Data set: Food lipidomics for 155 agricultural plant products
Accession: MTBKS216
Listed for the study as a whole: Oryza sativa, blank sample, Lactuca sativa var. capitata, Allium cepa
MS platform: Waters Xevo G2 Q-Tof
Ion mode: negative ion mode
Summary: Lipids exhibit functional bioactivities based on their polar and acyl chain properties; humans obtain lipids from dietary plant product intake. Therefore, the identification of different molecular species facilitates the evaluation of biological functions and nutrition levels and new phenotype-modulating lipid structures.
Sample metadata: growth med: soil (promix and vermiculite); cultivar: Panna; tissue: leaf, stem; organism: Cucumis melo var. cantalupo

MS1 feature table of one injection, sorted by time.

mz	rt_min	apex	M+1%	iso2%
660.422	2.30	2.9e2	-	-
478.144	2.30	2.6e2	-	-
148.051	2.30	1.9e2	-	-
227.794	2.30	2.0e2	-	-
257.821	2.31	5.9e2	-	-
109.038	2.31	4.6e2	-	-
627.369	2.31	3.9e2	-	-
159.974	2.31	2.9e2	-	-
142.039	2.31	3.1e2	-	-
160.839	2.31	2.3e2	-	-
692.445	2.31	2.1e2	-	-
837.504	2.31	2.1e2	-	-
669.442	2.32	6.2e2	-	-
148.047	2.32	4.4e2	-	-
670.454	2.33	2.8e2	-	-
694.443	2.34	2.7e2	-	-
299.208	2.34	2.5e2	-	-
756.446	2.34	2.2e2	-	-
130.039	2.34	3.1e2	-	-
771.434	2.34	3.9e2	-	-
261.893	2.34	2.9e2	-	-
225.799	2.34	2.3e2	-	-
744.421	2.35	2.0e2	-	-
771.441	2.35	5.2e2	-	-
259.819	2.35	3.3e2	-	-
745.419	2.35	2.8e2	-	-
142.882	2.36	2.8e2	-	-
134.039	2.36	2.2e2	-	-
806.395	2.36	2.2e2	-	-
263.889	2.36	2.0e2	-	-
322.714	2.36	2.8e2	-	-
867.404	2.36	2.5e2	-	-
148.052	2.36	1.9e2	-	-
743.416	2.37	5.7e2	-	-
101.932	2.37	3.1e2	-	-
868.428	2.37	2.2e2	-	-
137.011	2.37	2.1e2	-	-
783.453	2.38	3.4e2	-	-
676.425	2.38	3.3e2	-	-
837.380	2.39	2.1e2	-	-
692.421	2.39	2.1e2	-	-
257.817	2.40	5.9e2	-	-
893.511	2.40	2.6e2	-	-
121.040	2.40	2.2e2	-	-
144.883	2.40	5.9e2	-	-
438.059	2.40	3.7e2	-	-
398.111	2.40	2.2e2	-	-
805.394	2.40	1.9e2	-	-
377.140	2.41	5.7e2	-	-
255.824	2.41	5.4e2	-	-
1013.566	2.41	3.7e2	-	-
707.422	2.41	3.4e2	-	-
662.407	2.41	2.9e2	-	-
817.418	2.41	2.4e2	-	-
130.043	2.41	2.4e2	-	-
180.840	2.42	6.0e2	-	-
757.428	2.42	5.1e2	27	-
707.432	2.42	2.4e2	-	-
162.837	2.42	3.2e2	-	-
691.433	2.43	4.7e2	-	-
611.377	2.43	4.2e2	-	-
243.896	2.43	2.5e2	-	-
107.026	2.43	2.0e2	-	-
101.934	2.44	2.8e2	-	-
697.481	2.44	2.0e2	-	-
480.318	2.44	2.5e2	-	-
142.880	2.44	2.3e2	-	-
762.250	2.44	1.9e2	-	-
635.383	2.44	6.5e2	-	-
607.402	2.44	2.8e2	-	-
480.300	2.44	2.7e2	-	-
869.468	2.45	4.2e2	-	-
121.041	2.46	3.1e2	-	-
853.485	2.46	5.4e2	61	48
160.843	2.46	3.8e2	-	-
851.458	2.46	2.7e2	-	-
693.447	2.46	3.1e2	-	-
148.052	2.46	2.9e2	-	-
771.180	2.47	2.5e2	-	-
790.449	2.47	2.5e2	-	-
853.467	2.48	4.9e2	-	-
610.373	2.48	3.9e2	-	-
146.967	2.48	2.2e2	-	-
773.452	2.49	4.6e2	-	-
299.866	2.49	2.2e2	-	-
259.817	2.49	2.7e2	-	-
134.036	2.49	2.4e2	-	-
101.934	2.49	4.0e2	-	-
662.407	2.50	2.7e2	-	-
637.431	2.50	7.2e2	-	-
854.498	2.50	2.5e2	-	-
695.459	2.50	2.0e2	-	-
789.446	2.51	2.8e2	-	-
740.466	2.51	2.6e2	62	-
647.427	2.51	2.3e2	-	-
670.454	2.51	2.1e2	-	-
841.496	2.51	2.4e2	-	-
671.477	2.51	3.7e2	-	-
121.040	2.52	3.0e2	-	-
136.052	2.53	3.3e2	-	-
849.489	2.53	3.0e2	-	-
868.503	2.54	4.8e2	-	-
760.256	2.54	3.0e2	-	-
116.027	2.54	2.8e2	-	-
867.517	2.54	2.2e2	-	-
636.399	2.54	5.0e2	-	-
107.025	2.54	2.4e2	-	-
671.464	2.55	4.1e2	-	-
848.503	2.55	2.0e2	-	-
119.024	2.55	1.9e2	-	-
847.480	2.55	6.0e2	-	-
137.011	2.55	2.3e2	-	-
821.501	2.56	2.8e2	-	-
670.456	2.56	2.3e2	-	-
762.245	2.56	4.4e2	-	-
771.180	2.57	3.2e2	-	-
884.515	2.57	2.5e2	-	-
692.447	2.57	3.7e2	-	-
669.448	2.57	7.5e2	-	-
637.394	2.57	4.2e2	-	-
197.806	2.58	7.5e2	-	-
670.439	2.58	3.0e2	-	-
121.039	2.58	2.4e2	-	-
142.883	2.58	6.4e2	-	-
324.712	2.58	4.8e2	-	-
771.432	2.59	2.9e2	-	-
662.419	2.59	3.9e2	-	-
144.882	2.59	3.6e2	-	-
791.483	2.59	3.4e2	-	-
123.057	2.59	2.1e2	-	-
845.480	2.60	5.8e2	65	-
693.449	2.60	5.6e2	-	-
320.712	2.60	1.9e2	-	-
854.489	2.60	3.0e2	64	-
162.838	2.60	2.5e2	-	-
148.052	2.60	2.3e2	-	-
243.899	2.61	4.1e2	-	-
695.467	2.61	3.3e2	-	-
900.551	2.61	2.0e2	-	-
841.486	2.61	4.8e2	-	-
919.501	2.61	2.1e2	-	-
933.559	2.62	2.7e2	-	-
872.525	2.62	3.4e2	-	-
261.900	2.62	1.9e2	-	-
884.507	2.63	5.8e2	-	-
137.038	2.63	2.8e2	-	-
900.565	2.63	4.5e2	-	-
859.473	2.63	3.9e2	-	-
843.483	2.63	3.2e2	-	-
873.524	2.63	2.2e2	-	-
255.822	2.64	5.7e2	-	-
805.500	2.64	2.9e2	-	-
694.449	2.64	2.6e2	-	-
917.543	2.64	5.6e2	-	-
836.536	2.64	2.3e2	-	-
885.510	2.65	4.6e2	-	-
857.478	2.65	6.4e2	-	-
859.490	2.65	2.7e2	-	-
160.839	2.65	2.4e2	-	-
981.468	2.65	2.2e2	-	-
842.490	2.65	3.2e2	-	-
159.978	2.65	2.4e2	-	-
821.502	2.66	5.2e2	-	-
841.498	2.66	2.5e2	-	-
261.890	2.66	2.1e2	-	-
324.711	2.66	2.0e2	-	-
882.565	2.66	2.0e2	-	-
843.479	2.66	3.2e2	-	-
255.819	2.67	3.7e2	-	-
829.497	2.67	2.1e2	-	-
243.900	2.67	1.9e2	-	-
144.922	2.67	4.5e2	-	-
933.537	2.67	2.3e2	-	-
134.034	2.67	2.2e2	-	-
225.801	2.67	2.1e2	-	-
872.538	2.67	1.9e2	-	-
693.459	2.68	4.0e2	-	-
828.499	2.68	6.6e2	-	-
142.880	2.68	1.9e2	-	-
280.234	2.69	7.1e2	-	-
142.884	2.69	3.4e2	-	-
148.054	2.69	3.1e2	-	-
670.454	2.69	2.9e2	-	-
101.932	2.70	2.3e2	-	-
653.425	2.70	2.0e2	-	-
1066.519	2.70	6.4e2	-	-
771.173	2.71	2.7e2	-	-
812.495	2.71	2.3e2	-	-
885.498	2.71	2.0e2	-	-
646.418	2.71	4.4e2	-	-
691.427	2.71	4.0e2	-	-
781.467	2.71	3.1e2	58	-
148.049	2.71	2.3e2	-	-
970.573	2.71	2.1e2	-	-
635.386	2.72	5.1e2	-	-
130.038	2.72	1.9e2	-	-
645.415	2.73	7.0e2	-	-
952.557	2.73	4.7e2	-	-
985.516	2.73	2.6e2	-	-
760.257	2.73	2.2e2	-	-
949.553	2.73	6.0e2	-	-
1032.560	2.73	4.0e2	-	-
989.556	2.73	4.0e2	-	-
1081.549	2.73	2.0e2	-	-
950.576	2.73	3.4e2	-	-
693.437	2.73	2.6e2	-	-
121.040	2.73	2.3e2	-	-
320.714	2.74	3.8e2	-	-
1128.547	2.74	6.2e2	-	-
1085.482	2.74	4.8e2	-	-
996.552	2.74	2.4e2	-	-
144.881	2.75	4.2e2	-	-
691.434	2.75	3.8e2	-	-
1053.535	2.75	3.0e2	-	-
694.454	2.75	2.8e2	-	-
1111.565	2.75	2.5e2	-	-
952.571	2.76	5.3e2	-	-
1067.521	2.76	3.0e2	-	-
102.931	2.76	2.9e2	-	-
159.981	2.76	2.2e2	-	-
990.556	2.76	2.1e2	-	-
995.560	2.76	1.9e2	-	-
987.551	2.76	4.0e2	-	-
671.467	2.76	3.5e2	-	-
866.497	2.76	3.0e2	-	-
134.037	2.77	2.2e2	-	-
259.812	2.77	2.0e2	-	-
671.459	2.78	4.7e2	-	-
833.479	2.78	2.6e2	-	-
771.174	2.78	2.3e2	-	-
987.529	2.78	3.1e2	-	-
850.505	2.79	2.6e2	-	-
846.463	2.79	2.3e2	-	-
199.804	2.79	5.3e2	-	-
854.524	2.79	5.1e2	-	-
322.714	2.79	2.9e2	-	-
160.842	2.79	2.7e2	-	-
861.410	2.79	1.9e2	-	-
863.488	2.80	2.4e2	-	-
774.466	2.80	5.1e2	-	-
101.935	2.80	4.5e2	-	-
255.819	2.80	3.3e2	-	-
845.467	2.80	2.8e2	-	-
775.479	2.80	2.7e2	-	-
860.416	2.81	3.2e2	-	-
124.052	2.81	2.0e2	-	-
762.488	2.81	3.6e2	-	-
199.808	2.82	6.6e2	-	-
830.497	2.82	6.2e2	-	-
106.042	2.82	2.2e2	-	-
145.051	2.82	1.9e2	-	-
755.450	2.82	4.6e2	-	-
758.469	2.82	4.5e2	-	-
833.518	2.82	4.3e2	45	-
858.446	2.82	2.1e2	-	-
144.923	2.82	2.1e2	-	-
159.977	2.83	2.3e2	-	-
921.568	2.83	3.4e2	-	-
645.420	2.83	2.9e2	-	-
827.506	2.84	2.5e2	-	-
935.564	2.84	2.5e2	-	-
142.882	2.84	2.3e2	-	-
832.502	2.84	5.8e2	-	-
693.454	2.84	2.8e2	-	-
902.576	2.84	2.6e2	-	-
856.530	2.84	7.5e2	-	-
919.575	2.84	4.0e2	-	-
771.184	2.84	2.7e2	-	-
199.803	2.85	6.2e2	-	-
695.473	2.85	3.5e2	58	-
299.194	2.85	2.7e2	-	-
691.429	2.85	4.2e2	-	-
773.472	2.85	3.8e2	-	-
130.042	2.85	2.5e2	-	-
221.846	2.86	4.1e2	-	-
134.036	2.86	2.6e2	-	-
835.518	2.86	2.0e2	-	-
669.463	2.87	5.2e2	50	-
850.547	2.87	3.6e2	-	-
257.824	2.87	3.2e2	-	-
884.566	2.87	2.2e2	-	-
255.825	2.87	4.5e2	-	-
144.923	2.87	3.6e2	-	-
672.471	2.87	3.6e2	-	-
918.567	2.87	5.5e2	-	-
137.011	2.87	2.4e2	-	-
693.441	2.88	4.8e2	-	-
101.936	2.88	5.3e2	-	-
864.568	2.88	4.6e2	-	-
936.563	2.88	2.4e2	-	-
911.578	2.89	2.2e2	-	-
672.461	2.89	2.0e2	-	-
221.841	2.89	4.8e2	-	-
322.712	2.89	3.1e2	-	-
255.821	2.89	2.9e2	-	-
934.552	2.89	2.5e2	-	-
830.517	2.89	2.4e2	-	-
899.563	2.89	2.3e2	-	-
945.577	2.90	7.4e2	-	-
356.165	2.90	4.0e2	-	-
823.533	2.90	2.6e2	-	-
355.159	2.90	5.3e2	-	-
997.583	2.90	4.5e2	-	-
961.574	2.90	2.7e2	85	-
121.037	2.91	3.7e2	-	-
162.840	2.91	2.5e2	-	-
160.842	2.91	1.9e2	-	-
320.719	2.92	2.9e2	-	-
671.469	2.93	5.9e2	-	-
831.499	2.93	4.8e2	-	-
759.490	2.93	3.1e2	-	-
776.484	2.93	2.1e2	-	-
859.551	2.94	2.1e2	-	-
775.494	2.95	6.0e2	-	-
691.433	2.95	5.1e2	-	-
774.495	2.95	5.0e2	-	-
875.526	2.95	3.3e2	-	-
527.290	2.95	5.7e2	-	-
866.540	2.95	2.6e2	-	-
130.039	2.95	2.3e2	-	-
964.501	2.95	2.3e2	-	-
605.405	2.95	2.2e2	-	-
949.504	2.96	7.5e2	-	-
514.308	2.96	4.1e2	-	-
890.536	2.98	6.7e2	74	-
889.546	2.98	3.4e2	-	-
893.544	2.98	2.6e2	-	-
947.473	2.99	4.1e2	44	-
137.008	2.99	4.0e2	-	-
291.194	2.99	2.0e2	-	-
513.309	3.01	5.1e2	-	-
282.252	3.01	4.4e2	-	-
888.485	3.01	4.4e2	-	-
920.522	3.01	2.2e2	-	-
823.478	3.02	5.0e2	-	-
757.459	3.02	2.8e2	-	-
157.049	3.02	1.9e2	-	-
609.370	3.02	3.8e2	-	-
829.517	3.02	3.2e2	-	-
931.616	3.02	3.0e2	-	-
948.499	3.02	2.8e2	-	-
619.418	3.02	4.9e2	-	-
671.470	3.03	5.7e2	-	-
823.490	3.03	7.3e2	-	-
221.840	3.03	4.4e2	-	-
134.032	3.03	3.5e2	-	-
697.482	3.03	2.2e2	-	-
850.473	3.04	4.9e2	-	-
856.526	3.04	5.5e2	-	-
693.444	3.04	4.9e2	-	-
255.822	3.04	2.8e2	-	-
672.477	3.04	2.2e2	-	-
937.587	3.04	2.0e2	-	-
219.845	3.05	5.3e2	-	-
122.035	3.05	2.6e2	-	-
148.053	3.05	2.2e2	-	-
870.540	3.06	3.3e2	-	-
123.057	3.06	2.2e2	-	-
106.043	3.06	2.2e2	-	-
671.461	3.06	4.9e2	-	-
835.514	3.06	3.6e2	-	-
142.884	3.06	3.0e2	-	-
983.539	3.06	2.9e2	41	-
180.840	3.07	5.6e2	-	-
257.821	3.07	3.3e2	-	-
808.513	3.07	2.3e2	-	-
199.805	3.07	6.8e2	-	-
1008.570	3.07	3.6e2	-	-
605.397	3.07	2.3e2	-	-
998.567	3.07	2.2e2	-	-
943.530	3.07	1.9e2	-	-
991.594	3.08	6.1e2	41	-
975.604	3.08	4.2e2	-	-
856.560	3.08	2.5e2	-	-
134.035	3.08	2.4e2	-	-
981.554	3.08	6.3e2	58	-
927.565	3.08	4.9e2	-	-
137.008	3.08	2.9e2	-	-
828.506	3.08	2.0e2	-	-
975.585	3.09	2.9e2	-	-
965.558	3.09	2.2e2	-	-
884.565	3.09	2.1e2	-	-
956.516	3.10	4.7e2	76	-
672.467	3.11	2.1e2	-	-
320.716	3.11	2.0e2	-	-
148.053	3.12	2.6e2	-	-
221.844	3.12	2.4e2	-	-
824.540	3.13	6.2e2	-	-
199.809	3.13	4.8e2	-	-
669.452	3.13	5.7e2	-	-
832.545	3.13	3.6e2	-	-
816.546	3.13	3.0e2	-	-
637.415	3.14	4.4e2	-	-
1183.811	3.14	3.4e2	-	-
854.508	3.14	2.0e2	-	-
900.565	3.15	4.0e2	-	-
788.509	3.15	3.3e2	-	-
910.580	3.15	3.0e2	-	-
806.535	3.15	2.8e2	-	-
658.435	3.15	2.8e2	-	-
